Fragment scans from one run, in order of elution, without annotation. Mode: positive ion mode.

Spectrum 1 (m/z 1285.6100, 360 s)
[83.050,8];
[111.044,18];
[115.075,4];
[127.075,4];
[129.055,8];
[143.070,4];
[155.070,100];
[156.074,7];
[161.081,4];
[173.081,19];
[187.096,31];
[217.107,23];
[261.133,6];
[389.180,6];
[403.196,9];
[433.207,9];
[649.306,4]

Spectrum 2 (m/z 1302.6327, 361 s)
[83.050,9];
[111.044,21];
[115.076,4];
[127.075,4];
[129.055,8];
[143.070,4];
[155.070,100];
[156.074,7];
[161.081,5];
[173.081,20];
[187.096,31];
[217.107,25];
[261.133,5];
[389.180,6];
[403.196,9];
[433.207,10];
[605.280,4];
[649.306,4]

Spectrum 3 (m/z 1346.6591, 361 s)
[83.050,8];
[111.044,21];
[115.075,5];
[127.075,4];
[129.055,9];
[143.070,5];
[155.070,100];
[156.073,7];
[161.081,7];
[173.081,19];
[187.096,26];
[217.107,24];
[249.133,3];
[261.133,5];
[389.180,4];
[403.196,8];
[433.206,12];
[649.306,7]

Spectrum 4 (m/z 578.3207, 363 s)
[89.060,7];
[95.016,3];
[103.076,100];
[104.079,5];
[111.044,4];
[133.086,4];
[147.047,3];
[147.101,24];
[155.070,12];
[169.034,6];
[173.081,3];
[183.050,13];
[195.050,23];
[209.066,4];
[217.107,4];
[221.066,7];
[225.043,7];
[237.079,9];
[255.089,3];
[265.092,4];
[268.978,4]

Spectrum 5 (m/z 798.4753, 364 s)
[87.044,5];
[89.060,62];
[103.076,100];
[104.079,6];
[111.044,6];
[117.091,3];
[123.081,12];
[133.086,49];
[134.089,3];
[147.101,42];
[148.105,3];
[149.071,4];
[155.070,21];
[173.081,7];
[177.112,17];
[217.107,8];
[219.076,24];
[221.138,3];
[341.150,4];
[397.212,100];
[398.215,29];
[429.269,25];
[430.273,6];
[441.238,8]

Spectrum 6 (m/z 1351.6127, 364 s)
[110.148,3];
[111.045,4];
[155.072,20];
[156.077,5];
[187.098,4];
[191.807,4];
[192.209,3];
[370.099,3];
[483.186,4];
[1351.612,100]

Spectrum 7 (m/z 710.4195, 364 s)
[89.060,47];
[103.076,100];
[104.079,4];
[111.044,8];
[123.081,10];
[129.055,3];
[133.086,35];
[147.047,4];
[147.102,40];
[155.070,26];
[173.081,9];
[177.112,10];
[217.107,8];
[219.076,18];
[237.079,3];
[341.217,40];
[342.220,8];
[397.212,77];
[398.215,21];
[441.237,5]

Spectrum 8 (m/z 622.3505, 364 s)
[83.050,4];
[87.045,4];
[89.060,8];
[95.016,5];
[103.076,100];
[104.079,5];
[111.044,15];
[115.076,6];
[129.055,6];
[133.086,4];
[147.047,11];
[147.102,28];
[155.070,41];
[156.074,4];
[173.081,14];
[183.050,3];
[187.096,9];
[191.073,4];
[195.050,12];
[208.102,4];
[217.107,16];
[221.066,4];
[225.043,6];
[237.079,13];
[249.079,3];
[255.089,6];
[281.105,4];
[285.010,4];
[605.279,5]

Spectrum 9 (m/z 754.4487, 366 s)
[83.050,8];
[89.060,37];
[103.076,65];
[104.079,3];
[107.071,4];
[111.044,21];
[123.081,7];
[127.075,5];
[129.055,7];
[133.086,29];
[147.101,25];
[149.071,22];
[155.070,100];
[156.073,8];
[173.081,27];
[175.086,6];
[177.112,9];
[193.097,11];
[199.096,3];
[208.102,8];
[217.107,25];
[219.076,28];
[220.079,3];
[259.108,8];
[261.133,7];
[270.315,14];
[365.170,6];
[385.243,21];
[386.246,4];
[389.180,7];
[397.212,62];
[398.215,17];
[433.206,4];
[441.238,3]

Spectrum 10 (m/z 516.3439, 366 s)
[83.086,29];
[89.060,4];
[103.076,15];
[123.081,100];
[124.084,9];
[175.050,10];
[193.061,75];
[194.064,8];
[297.123,5];
[315.134,84];
[316.137,19];
[333.144,9];
[371.196,33];
[372.200,9];
[411.227,4];
[453.274,18];
[454.278,5]

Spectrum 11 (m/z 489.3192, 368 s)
[83.086,22];
[84.089,4];
[103.076,6];
[123.081,100];
[124.084,32];
[125.086,3];
[175.050,10];
[176.054,4];
[193.061,59];
[194.064,20];
[195.066,4];
[297.123,6];
[298.126,7];
[315.134,43];
[316.137,26];
[317.139,6];
[333.144,4];
[371.196,10];
[372.200,8];
[412.231,16];
[413.233,10];
[453.274,4];
[454.278,5]

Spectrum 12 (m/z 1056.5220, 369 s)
[83.050,11];
[97.065,4];
[111.044,42];
[115.075,20];
[129.055,21];
[143.070,18];
[155.070,100];
[156.073,8];
[161.081,24];
[173.081,9];
[187.096,78];
[188.100,7];
[217.107,23];
[249.133,9];
[403.196,21];
[404.199,4];
[433.206,9];
[619.295,7]

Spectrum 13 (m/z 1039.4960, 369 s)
[83.050,10];
[97.065,3];
[111.044,33];
[115.075,15];
[127.075,4];
[129.055,16];
[143.070,12];
[155.070,100];
[156.073,9];
[161.081,13];
[173.081,9];
[187.096,66];
[188.100,6];
[217.107,16];
[249.133,4];
[403.196,16];
[404.199,3];
[433.206,5];
[619.295,5]

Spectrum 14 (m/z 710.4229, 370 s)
[83.050,5];
[87.044,3];
[89.060,55];
[103.076,100];
[104.079,5];
[111.044,15];
[123.081,11];
[127.075,3];
[129.055,5];
[133.086,43];
[134.089,3];
[147.101,44];
[148.105,4];
[149.071,4];
[155.070,54];
[156.073,5];
[173.081,15];
[177.112,14];
[187.096,5];
[200.238,3];
[208.102,5];
[217.107,15];
[219.076,22];
[261.132,4];
[341.217,50];
[342.220,8];
[397.212,88];
[398.215,23];
[433.207,3];
[441.238,4];
[447.345,3]

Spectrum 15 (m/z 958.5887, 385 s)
[83.086,19];
[89.060,4];
[103.076,25];
[111.044,6];
[123.081,69];
[124.084,6];
[147.102,5];
[155.070,23];
[173.081,6];
[175.050,7];
[193.061,100];
[194.064,9];
[217.107,5];
[297.123,7];
[315.133,93];
[316.137,17];
[344.976,4];
[371.196,47];
[372.199,10];
[453.274,55];
[454.278,16]

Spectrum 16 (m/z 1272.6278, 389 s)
[83.050,12];
[111.044,33];
[115.076,14];
[127.076,4];
[129.055,17];
[143.070,14];
[155.070,100];
[156.074,8];
[161.081,18];
[173.081,10];
[187.096,63];
[188.100,5];
[217.107,22];
[249.133,8];
[371.170,4];
[403.196,21];
[404.200,4];
[433.207,10];
[619.296,7];
[649.307,4]

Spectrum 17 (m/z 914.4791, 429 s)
[83.050,4];
[87.044,3];
[89.060,8];
[95.016,3];
[103.076,88];
[104.079,3];
[111.044,11];
[133.086,4];
[147.047,5];
[147.101,18];
[155.070,40];
[156.073,4];
[173.081,9];
[187.096,4];
[217.107,8];
[268.978,6];
[283.030,21];
[284.030,5];
[285.010,21];
[285.045,5];
[286.010,5];
[297.046,100];
[298.046,26];
[299.043,8];
[301.041,6];
[303.019,4];
[309.046,5];
[341.072,4];
[433.208,4]

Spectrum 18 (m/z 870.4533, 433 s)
[83.050,5];
[89.060,9];
[95.016,3];
[103.076,79];
[104.079,4];
[111.044,13];
[129.055,4];
[133.086,5];
[147.047,5];
[147.102,15];
[155.070,45];
[156.074,4];
[173.081,12];
[187.096,4];
[208.102,3];
[217.107,11];
[268.978,5];
[283.030,20];
[284.030,5];
[285.009,18];
[285.045,4];
[286.010,5];
[297.046,100];
[298.046,26];
[299.043,8];
[301.040,5];
[303.018,4];
[309.045,4];
[341.072,4];
[433.205,4]

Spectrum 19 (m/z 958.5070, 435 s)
[83.050,4];
[87.045,3];
[89.060,11];
[95.016,3];
[103.076,93];
[104.079,4];
[111.044,9];
[129.055,3];
[133.086,6];
[147.047,6];
[147.101,20];
[155.070,35];
[173.081,11];
[193.097,4];
[217.107,10];
[268.979,6];
[283.030,21];
[284.030,5];
[285.009,24];
[285.045,4];
[286.010,5];
[297.046,100];
[298.047,27];
[299.043,7];
[301.041,7];
[303.019,5];
[309.045,5];
[341.072,7]

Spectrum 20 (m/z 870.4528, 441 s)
[83.050,8];
[89.060,8];
[95.016,4];
[103.076,84];
[104.079,4];
[111.044,19];
[115.075,3];
[127.075,4];
[129.055,7];
[133.068,3];
[133.086,4];
[147.047,5];
[147.101,15];
[155.070,75];
[156.073,6];
[173.081,17];
[187.096,4];
[208.102,6];
[217.107,14];
[261.133,3];
[268.978,5];
[283.030,20];
[284.030,4];
[285.009,18];
[285.045,4];
[286.010,5];
[297.046,100];
[298.046,26];
[299.043,7];
[301.040,5];
[303.018,4];
[309.046,3];
[341.073,4];
[389.180,3];
[433.207,5]

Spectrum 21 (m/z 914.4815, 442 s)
[87.045,4];
[89.060,11];
[95.017,5];
[103.076,100];
[104.079,5];
[111.044,7];
[133.086,7];
[147.047,7];
[147.101,20];
[155.070,28];
[173.081,7];
[187.096,4];
[193.097,4];
[217.107,5];
[268.978,5];
[283.030,18];
[284.030,5];
[285.009,20];
[285.045,5];
[286.010,5];
[297.046,98];
[298.046,27];
[299.043,7];
[301.041,6];
[303.020,4];
[309.046,4];
[341.073,5]

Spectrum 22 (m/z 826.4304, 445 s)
[89.060,10];
[95.016,4];
[103.076,86];
[104.079,4];
[111.044,7];
[133.068,4];
[133.086,7];
[147.047,5];
[147.102,17];
[155.070,18];
[173.081,5];
[217.107,6];
[219.076,4];
[268.978,4];
[283.030,20];
[284.031,5];
[285.010,18];
[285.045,4];
[286.010,4];
[297.046,100];
[298.046,29];
[299.042,9];
[301.040,5];
[303.018,3];
[309.046,3];
[341.073,3]

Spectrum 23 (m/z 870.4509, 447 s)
[87.045,5];
[89.060,18];
[95.016,5];
[103.076,100];
[104.079,5];
[111.044,9];
[121.065,3];
[129.055,4];
[133.086,9];
[147.047,7];
[147.102,22];
[149.071,4];
[155.070,35];
[156.074,3];
[173.081,9];
[187.096,4];
[193.097,10];
[217.107,10];
[219.077,5];
[268.978,3];
[283.030,16];
[284.031,4];
[285.009,15];
[285.045,3];
[286.010,4];
[297.046,87];
[298.046,23];
[299.043,7];
[301.040,5];
[341.072,6];
[344.976,3];
[433.207,3];
[809.514,4]

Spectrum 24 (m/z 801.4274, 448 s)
[87.046,1];
[91.059,1];
[95.016,1];
[103.076,16];
[104.080,1];
[111.044,1];
[115.077,1];
[123.082,1];
[133.088,2];
[147.049,1];
[147.103,4];
[149.071,1];
[155.070,5];
[173.083,2];
[177.114,1];
[191.076,1];
[193.100,1];
[217.107,2];
[219.080,1];
[241.096,1];
[281.247,2];
[282.250,1];
[359.035,1];
[801.427,100]

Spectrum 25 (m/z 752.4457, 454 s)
[87.045,5];
[89.060,12];
[91.058,4];
[103.076,100];
[104.079,5];
[115.076,5];
[117.091,4];
[133.086,7];
[147.047,10];
[147.101,27];
[159.101,4];
[181.071,3];
[191.073,5];
[207.087,5];
[221.084,6];
[239.095,33];
[240.095,7];
[251.113,4];
[752.445,7]

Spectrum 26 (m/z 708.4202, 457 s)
[87.045,4];
[89.060,10];
[103.076,100];
[104.079,5];
[115.076,5];
[117.091,3];
[133.086,5];
[147.047,11];
[147.101,26];
[159.102,4];
[181.071,3];
[191.073,4];
[207.087,5];
[221.084,6];
[239.095,29];
[240.096,7];
[251.113,5];
[263.111,3];
[708.419,7]

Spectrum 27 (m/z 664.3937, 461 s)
[89.060,8];
[103.076,100];
[104.079,5];
[115.075,4];
[133.086,4];
[147.047,12];
[147.101,25];
[159.102,4];
[181.071,4];
[191.073,5];
[207.087,7];
[221.084,5];
[239.095,26];
[240.095,6];
[251.113,6];
[664.393,8]

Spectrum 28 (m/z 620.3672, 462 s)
[89.060,6];
[103.076,100];
[104.079,5];
[115.076,4];
[133.086,3];
[147.047,11];
[147.101,27];
[159.101,4];
[181.071,5];
[191.073,5];
[207.087,10];
[221.084,5];
[239.095,24];
[240.095,6];
[251.113,10];
[263.113,4];
[620.368,7]

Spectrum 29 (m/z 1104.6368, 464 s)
[87.045,3];
[89.060,4];
[95.016,3];
[103.076,100];
[104.079,4];
[115.077,4];
[147.047,9];
[147.102,26];
[159.102,3];
[181.071,6];
[191.073,3];
[207.087,9];
[225.043,11];
[251.113,6];
[263.113,3]

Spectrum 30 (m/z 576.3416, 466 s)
[89.060,4];
[103.076,100];
[104.079,9];
[115.076,3];
[147.047,4];
[147.101,24];
[148.105,3];
[159.101,4];
[181.071,7];
[207.087,12];
[208.088,4];
[239.095,14];
[240.095,8];
[241.092,4];
[251.113,8];
[252.115,4]

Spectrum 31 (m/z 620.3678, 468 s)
[87.045,3];
[89.060,13];
[91.058,5];
[95.016,4];
[103.076,100];
[104.079,6];
[115.076,3];
[133.086,8];
[147.047,10];
[147.101,27];
[159.101,4];
[181.071,5];
[191.073,4];
[207.087,8];
[221.084,7];
[239.095,37];
[240.095,9];
[251.113,8];
[263.112,3];
[299.061,29];
[300.062,24];
[301.059,17];
[309.278,6];
[620.367,6]

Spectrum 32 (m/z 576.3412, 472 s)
[87.045,5];
[89.060,19];
[91.058,5];
[103.076,100];
[104.079,5];
[115.076,3];
[133.086,12];
[147.047,5];
[147.102,25];
[159.102,3];
[177.112,3];
[181.071,7];
[191.073,3];
[207.087,13];
[221.084,7];
[239.095,34];
[240.095,8];
[251.113,9];
[263.113,3];
[299.061,20];
[300.062,17];
[301.059,13];
[309.278,24];
[310.282,4];
[576.339,4]

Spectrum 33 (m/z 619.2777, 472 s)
[87.045,4];
[89.060,18];
[91.058,7];
[95.016,6];
[103.076,79];
[104.079,4];
[133.086,10];
[147.047,9];
[147.101,19];
[191.073,4];
[207.086,4];
[221.084,7];
[225.043,4];
[239.095,38];
[240.096,4];
[251.112,3];
[281.051,7];
[283.029,6];
[299.061,100];
[300.062,29];
[301.059,10];
[619.278,3]

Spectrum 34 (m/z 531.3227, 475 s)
[103.076,10];
[123.081,100];
[124.084,9];
[297.123,22];
[298.126,5];
[309.278,3];
[419.196,8]

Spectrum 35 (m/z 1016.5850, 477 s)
[89.060,5];
[91.058,3];
[103.076,100];
[104.079,5];
[147.047,6];
[147.101,25];
[181.071,5];
[207.090,6];
[225.043,14];
[227.022,4];
[251.112,4];
[311.098,7]

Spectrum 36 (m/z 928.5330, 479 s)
[103.076,100];
[104.079,5];
[147.047,4];
[147.101,25];
[163.060,3];
[181.071,8];
[207.087,10];
[225.043,7];
[251.113,6]

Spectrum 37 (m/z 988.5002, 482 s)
[89.060,8];
[91.058,13];
[95.017,4];
[103.076,100];
[104.079,4];
[107.053,13];
[133.068,5];
[133.088,4];
[147.047,6];
[147.101,20];
[155.070,5];
[282.994,4];
[285.010,7];
[359.028,11];
[360.027,4];
[371.064,52];
[372.065,19];
[373.063,6];
[383.072,6]

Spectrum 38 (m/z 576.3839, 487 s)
[89.060,12];
[95.016,4];
[103.076,37];
[123.081,100];
[124.084,8];
[133.086,7];
[147.047,5];
[147.102,11];
[149.073,4];
[193.100,4];
[225.046,3];
[297.123,46];
[298.127,8];
[309.278,8];
[419.197,33];
[420.200,10];
[475.259,12];
[476.260,4];
[576.380,5]

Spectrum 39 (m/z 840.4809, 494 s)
[89.060,6];
[91.058,3];
[95.016,3];
[103.076,100];
[104.079,5];
[133.086,4];
[147.047,4];
[147.102,23];
[155.070,3];
[181.071,4];
[207.087,6];
[225.043,10];
[251.113,4];
[311.098,6]

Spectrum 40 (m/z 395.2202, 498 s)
[86.097,17];
[103.076,11];
[116.973,34];
[116.986,25];
[131.002,22];
[132.102,15];
[143.000,14];
[145.018,21];
[157.016,14];
[158.995,34];
[167.039,12];
[170.995,16];
[173.011,63];
[174.992,75];
[175.008,19];
[176.988,24];
[177.008,49];
[179.003,14];
[181.055,18];
[185.011,22];
[187.029,19];
[189.006,95];
[191.004,29];
[191.024,22];
[195.071,15];
[199.026,17];
[203.021,27];
[209.087,18];
[313.167,25];
[331.177,100];
[332.180,19];
[333.173,33];
[349.188,82];
[350.190,19];
[351.184,29];
[367.199,31]

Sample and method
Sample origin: Homo sapiens
Mass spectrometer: Q Exactive
Preparation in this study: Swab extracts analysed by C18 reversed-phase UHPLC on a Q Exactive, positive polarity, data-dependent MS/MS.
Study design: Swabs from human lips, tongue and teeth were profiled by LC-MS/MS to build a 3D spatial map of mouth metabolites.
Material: mouth swab
Method: C18 RP-UHPLC, Q Exactive, positive mode
Project: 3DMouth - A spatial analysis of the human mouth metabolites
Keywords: Human, Swab, Mouth, Teeth
MassIVE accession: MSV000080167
